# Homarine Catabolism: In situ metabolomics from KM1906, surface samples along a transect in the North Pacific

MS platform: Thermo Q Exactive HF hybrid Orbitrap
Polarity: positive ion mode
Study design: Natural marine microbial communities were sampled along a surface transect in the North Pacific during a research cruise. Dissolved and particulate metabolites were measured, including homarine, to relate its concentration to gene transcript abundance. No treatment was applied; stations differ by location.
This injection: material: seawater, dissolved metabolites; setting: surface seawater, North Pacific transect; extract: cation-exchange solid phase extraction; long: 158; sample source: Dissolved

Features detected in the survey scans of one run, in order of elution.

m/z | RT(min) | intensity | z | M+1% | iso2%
290.269 | 1.74 | 5.6e4 | - | - | -
148.112 | 1.74 | 4.3e4 | - | - | -
190.123 | 1.74 | 4.1e4 | - | - | -
362.170 | 1.74 | 3.8e4 | - | - | -
182.027 | 1.76 | 7.6e4 | - | - | -
154.123 | 1.76 | 6.6e4 | - | - | -
227.164 | 1.76 | 5.2e4 | - | - | -
135.117 | 1.76 | 4.8e4 | - | - | -
71.050 | 1.76 | 4.3e4 | - | - | -
179.107 | 1.76 | 4.2e4 | - | - | -
125.082 | 1.76 | 3.9e4 | - | - | -
260.186 | 1.76 | 3.7e4 | - | - | -
190.144 | 1.76 | 3.7e4 | - | - | -
129.091 | 1.76 | 3.3e4 | - | - | -
119.062 | 1.76 | 3.2e4 | - | - | -
208.170 | 1.76 | 3.1e4 | - | - | -
475.297 | 1.76 | 2.7e4 | - | - | -
131.107 | 1.77 | 6.8e4 | - | - | -
130.123 | 1.77 | 6.8e4 | - | - | -
137.096 | 1.77 | 6.4e4 | - | - | -
197.117 | 1.77 | 6.3e4 | - | - | -
251.128 | 1.77 | 6.3e4 | - | - | -
243.243 | 1.77 | 5.3e4 | - | - | -
239.212 | 1.77 | 5.1e4 | - | - | -
392.288 | 1.77 | 3.8e4 | - | - | -
195.102 | 1.77 | 3.6e4 | - | - | -
99.045 | 1.77 | 3.0e4 | - | - | -
172.146 | 1.79 | 8.3e4 | - | - | -
215.176 | 1.79 | 8.2e4 | - | - | -
218.139 | 1.79 | 8.1e4 | - | - | -
291.137 | 1.79 | 8.1e4 | - | - | -
237.170 | 1.79 | 6.5e4 | - | - | -
105.045 | 1.79 | 6.4e4 | - | - | -
176.107 | 1.79 | 5.1e4 | - | - | -
145.134 | 1.79 | 5.0e4 | - | - | -
208.133 | 1.79 | 5.0e4 | - | - | -
257.223 | 1.79 | 4.8e4 | - | - | -
286.212 | 1.79 | 4.5e4 | - | - | -
232.154 | 1.79 | 4.1e4 | - | - | -
181.086 | 1.79 | 4.0e4 | - | - | -
67.042 | 1.79 | 3.6e4 | - | - | -
224.128 | 1.79 | 3.4e4 | - | - | -
381.348 | 1.80 | 6.8e4 | - | - | -
254.223 | 1.80 | 6.3e4 | - | - | -
93.070 | 1.80 | 6.0e4 | - | - | -
147.080 | 1.80 | 5.6e4 | - | - | -
229.144 | 1.80 | 5.4e4 | - | - | -
174.149 | 1.80 | 4.7e4 | - | - | -
347.180 | 1.80 | 4.7e4 | - | - | -
127.112 | 1.80 | 4.3e4 | - | - | -
157.086 | 1.80 | 4.0e4 | - | - | -
113.060 | 1.80 | 3.9e4 | - | - | -
68.050 | 1.80 | 2.6e4 | - | - | -
110.060 | 1.80 | 2.2e4 | - | - | -
183.524 | 1.82 | 5.5e4 | - | - | -
476.307 | 1.82 | 4.7e4 | - | - | -
184.818 | 1.82 | 4.6e4 | - | - | -
72.045 | 1.82 | 4.6e4 | - | - | -
87.056 | 1.82 | 4.6e4 | - | - | -
335.978 | 1.82 | 4.5e4 | - | - | -
81.071 | 1.82 | 3.8e4 | - | - | -
324.217 | 1.82 | 3.6e4 | - | - | -
218.175 | 1.83 | 8.0e4 | - | - | -
161.096 | 1.83 | 6.9e4 | - | - | -
62.982 | 1.83 | 6.8e4 | - | - | -
227.491 | 1.83 | 5.4e4 | - | - | -
196.118 | 1.83 | 4.8e4 | - | - | -
158.097 | 1.83 | 4.5e4 | - | - | -
179.091 | 1.83 | 4.0e4 | - | - | -
136.101 | 1.83 | 3.9e4 | - | - | -
304.248 | 1.83 | 3.4e4 | - | - | -
151.097 | 1.83 | 3.1e4 | - | - | -
113.096 | 1.83 | 2.6e4 | - | - | -
241.155 | 1.85 | 8.5e4 | - | - | -
139.075 | 1.85 | 8.3e4 | - | - | -
213.168 | 1.85 | 8.3e4 | - | - | -
269.186 | 1.85 | 5.7e4 | - | - | -
105.070 | 1.85 | 5.6e4 | - | - | -
242.223 | 1.85 | 5.3e4 | - | - | -
400.888 | 1.85 | 5.3e4 | - | - | -
318.239 | 1.85 | 5.3e4 | - | - | -
223.154 | 1.85 | 5.2e4 | - | - | -
213.113 | 1.85 | 4.7e4 | - | - | -
84.058 | 1.85 | 4.6e4 | - | - | -
215.088 | 1.85 | 4.1e4 | - | - | -
262.201 | 1.85 | 3.0e4 | - | - | -
175.133 | 1.85 | 3.0e4 | - | - | -
262.144 | 1.85 | 2.8e4 | - | - | -
254.175 | 1.85 | 2.8e4 | - | - | -
314.148 | 1.85 | 2.4e4 | - | - | -
139.112 | 1.86 | 8.3e4 | - | - | -
168.138 | 1.86 | 6.0e4 | - | - | -
150.091 | 1.86 | 4.9e4 | - | - | -
208.127 | 1.86 | 4.8e4 | - | - | -
105.045 | 1.86 | 4.6e4 | - | - | -
170.154 | 1.86 | 4.5e4 | - | - | -
117.111 | 1.86 | 4.1e4 | - | - | -
101.071 | 1.86 | 3.8e4 | - | - | -
130.065 | 1.86 | 3.2e4 | - | - | -
343.154 | 1.86 | 3.1e4 | - | - | -
